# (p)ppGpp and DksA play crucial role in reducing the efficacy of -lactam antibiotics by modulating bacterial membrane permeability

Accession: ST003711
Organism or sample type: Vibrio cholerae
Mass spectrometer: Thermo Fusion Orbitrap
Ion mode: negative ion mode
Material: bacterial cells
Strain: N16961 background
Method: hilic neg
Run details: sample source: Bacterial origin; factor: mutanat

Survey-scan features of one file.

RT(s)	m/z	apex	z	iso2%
1106	460.7973	5.4e3	-	-
1108	434.8648	4.8e3	-	-
1108	102.9566	4.8e3	-	-
1109	99.0086	8.5e3	-	-
1109	221.0667	5.5e3	-	-
1111	134.0471	3.7e4	-	-
1111	183.1026	5.5e3	-	-
1111	378.8647	5.2e3	-	-
1111	444.9413	5.2e3	-	-
1111	648.7909	4.7e3	-	-
1111	494.9587	4.4e3	-	-
1115	108.9018	4.5e4	-	-
1115	450.8964	6.1e3	-	-
1115	180.8399	5.1e3	-	-
1117	129.0556	3.4e4	-	-
1117	157.0869	3.0e4	1	-
1117	159.1025	9.0e3	-	-
1120	312.9326	6.5e3	-	-
1120	143.9784	5.4e3	-	-
1120	426.8777	4.4e3	-	-
1122	115.0399	4.1e4	-	-
1122	127.0011	3.9e4	-	-
1122	105.0192	2.8e4	-	-
1123	296.9013	1.2e4	-	-
1123	148.0614	8.7e3	-	-
1123	241.1810	6.3e3	-	-
1123	167.0712	4.5e3	-	-
1125	98.9667	5.4e4	-	-
1127	128.9594	5.1e3	-	-
1130	171.1026	3.2e4	-	-
1130	408.9116	1.3e4	-	-
1130	490.8574	1.2e4	-	-
1130	229.0018	8.8e3	-	-
1130	506.8887	6.9e3	-	-
1130	151.0512	5.4e3	-	-
1130	212.8741	4.6e3	-	-
1132	108.9018	4.7e4	-	-
1132	115.0399	4.1e4	-	-
1132	132.0202	5.0e3	-	-
1133	157.9941	5.2e4	-	-
1133	157.0869	3.4e4	-	-
1133	127.0147	6.6e3	-	-
1133	220.7929	5.1e3	-	-
1133	490.7741	5.0e3	-	-
1135	91.0035	1.0e4	-	-
1135	352.8677	5.2e3	-	-
1135	686.8118	5.0e3	-	-
1137	352.9451	9.8e3	-	-
1137	164.0352	5.1e3	-	-
1137	129.0192	5.0e3	-	-
1137	514.8186	4.5e3	-	-
1137	390.2945	4.5e3	-	-
1137	140.0352	4.5e3	-	-
1139	89.0242	6.0e4	-	-
1139	143.0712	3.5e4	-	-
1139	87.0086	1.5e4	-	-
1139	378.9044	6.0e3	-	-
1139	162.0771	4.5e3	-	-
1140	101.0242	4.5e4	-	-
1140	127.0011	3.7e4	-	-
1140	102.0195	1.1e4	-	-
1140	304.8562	6.6e3	-	-
1140	648.7909	5.6e3	-	-
1140	476.8627	4.4e3	-	-
1142	254.9680	1.8e4	-	-
1142	178.8429	1.3e4	-	-
1142	85.0041	6.8e3	-	-
1144	115.0399	3.7e4	-	-
1144	180.0877	7.8e3	-	-
1144	484.8420	5.0e3	-	-
1146	98.9667	4.7e4	-	-
1146	140.9860	1.0e4	-	-
1146	492.8556	5.5e3	-	-
1146	330.8981	4.9e3	-	-
1147	588.8347	6.7e3	-	-
1147	184.9943	5.7e3	-	-
1149	134.0471	4.2e4	-	-
1149	127.0011	4.1e4	-	-
1149	518.8738	4.6e3	-	-
1149	306.8534	4.5e3	-	-
1153	173.0818	4.7e3	-	-
1154	98.9667	5.0e4	-	-
1154	590.8140	5.1e3	-	-
1154	215.0328	5.1e3	-	-
1156	131.0712	1.1e4	-	-
1156	566.7696	5.7e3	-	-
1156	153.0304	5.7e3	-	-
1156	208.9943	4.6e3	-	-
1158	199.1340	9.6e3	-	-
1158	108.0202	5.5e3	-	-
1158	242.9136	4.7e3	-	-
1158	277.1447	4.6e3	-	-
1158	295.2029	4.6e3	-	-
1160	157.0869	3.8e4	-	-
1160	115.0399	3.6e4	-	-
1161	265.1481	5.8e4	1	-
1161	295.2281	5.5e3	-	-
1161	270.2077	5.3e3	-	-
1161	148.9731	5.2e3	-	-
1161	438.8680	5.0e3	-	-
1161	225.1861	4.5e3	-	-
1163	160.9113	2.5e4	-	-
1163	309.1745	1.4e4	-	-
1163	84.0089	1.2e4	-	-
1163	168.9805	1.0e4	-	-
1163	113.0355	9.3e3	-	-
1163	97.0405	9.3e3	-	-
1163	86.0245	8.0e3	-	-
1163	421.2269	7.4e3	-	-
1163	353.2006	7.0e3	-	-
1163	99.0198	5.2e3	-	-
1163	139.0512	5.0e3	-	-
1163	270.2158	4.5e3	-	-
1165	89.0242	4.4e4	-	-
1165	409.1459	2.0e4	-	-
1165	167.8775	1.7e4	-	-
1165	264.9609	1.5e4	-	-
1165	385.1015	7.1e3	-	-
1165	136.0515	6.9e3	-	-
1165	338.8935	6.6e3	-	-
1165	232.9791	6.3e3	-	-
1165	141.0304	4.6e3	-	-
1167	293.1795	3.2e4	-	-
1167	271.2281	6.8e3	-	-
1167	242.2208	6.7e3	-	-
1167	87.0198	6.5e3	-	-
1167	127.0763	5.6e3	-	-
1169	267.2331	1.2e4	-	-
1169	95.0249	1.1e4	-	-
1169	299.2593	9.4e3	-	-
1169	157.0518	8.5e3	-	-
1169	337.2059	7.9e3	-	-
1169	180.8400	7.3e3	-	-
1169	124.0514	4.8e3	-	-
1170	269.2488	5.2e4	1	-
1170	158.9117	2.8e4	-	-
1170	171.0676	9.3e3	-	-
1170	154.9472	8.1e3	-	-
1170	114.9360	6.4e3	-	-
1172	328.1687	1.9e4	-	-
1172	222.9681	1.4e4	-	-
1172	362.9380	9.1e3	-	-
1172	235.1215	8.7e3	-	-
1172	136.0402	7.3e3	-	-
1172	330.1658	7.1e3	-	-
1172	309.2801	6.2e3	-	-
1172	221.9707	5.9e3	-	-
1174	134.8945	4.3e4	-	-
1174	234.1500	2.8e4	1	-
1174	352.2131	2.7e4	1	-
1174	224.1657	2.4e4	-	-
1174	167.9832	1.8e4	-	-
1174	228.0045	1.4e4	-	-
1174	221.1547	1.1e4	-	-
1174	202.9604	8.8e3	-	-
1174	148.0259	8.0e3	-	-
1174	107.0249	6.2e3	-	-
1174	297.2801	6.0e3	-	-
1174	282.9345	5.2e3	-	-
1174	280.9380	5.0e3	-	-
1174	274.8540	4.6e3	-	-
1176	220.9710	3.9e4	-	-
1176	169.8771	1.8e4	-	-
1176	311.2958	1.2e4	1	-
1176	337.3115	1.0e4	-	-
1176	122.0358	8.2e3	-	-
1176	194.9058	6.3e3	-	-
1176	410.8261	5.7e3	-	-
1176	444.9412	5.7e3	-	-
1176	82.0296	5.5e3	-	-
1177	467.2442	1.7e4	-	-
1177	171.0677	1.2e4	-	-
1177	92.0252	1.1e4	-	-
1177	460.9153	8.1e3	-	-
1177	120.0565	6.3e3	-	-
1177	148.0515	5.8e3	-	-
1177	134.0358	5.8e3	-	-
1177	666.0604	5.2e3	-	-
1177	534.8483	4.8e3	-	-
1177	155.0461	4.6e3	-	-
1179	134.8945	5.5e4	-	-
1179	109.0406	2.2e4	-	-
1179	172.0628	1.2e4	-	-
1179	157.0519	8.9e3	-	-
1179	206.1550	7.7e3	-	-
1179	132.0565	6.8e3	-	-
1179	360.9440	6.3e3	-	-
1179	173.5509	6.1e3	-	-
1179	144.0566	5.0e3	-	-
1179	156.0566	4.4e3	-	-
1181	106.0409	2.4e4	-	-
1181	91.0300	2.3e4	-	-
1181	346.9283	1.2e4	-	-
1181	118.0409	1.2e4	-	-
1181	414.3591	9.3e3	-	-
1181	344.9313	7.9e3	-	-
1181	171.8742	7.6e3	-	-
1181	384.8835	6.8e3	-	-
1181	130.0409	6.4e3	-	-
1181	416.8481	6.1e3	-	-
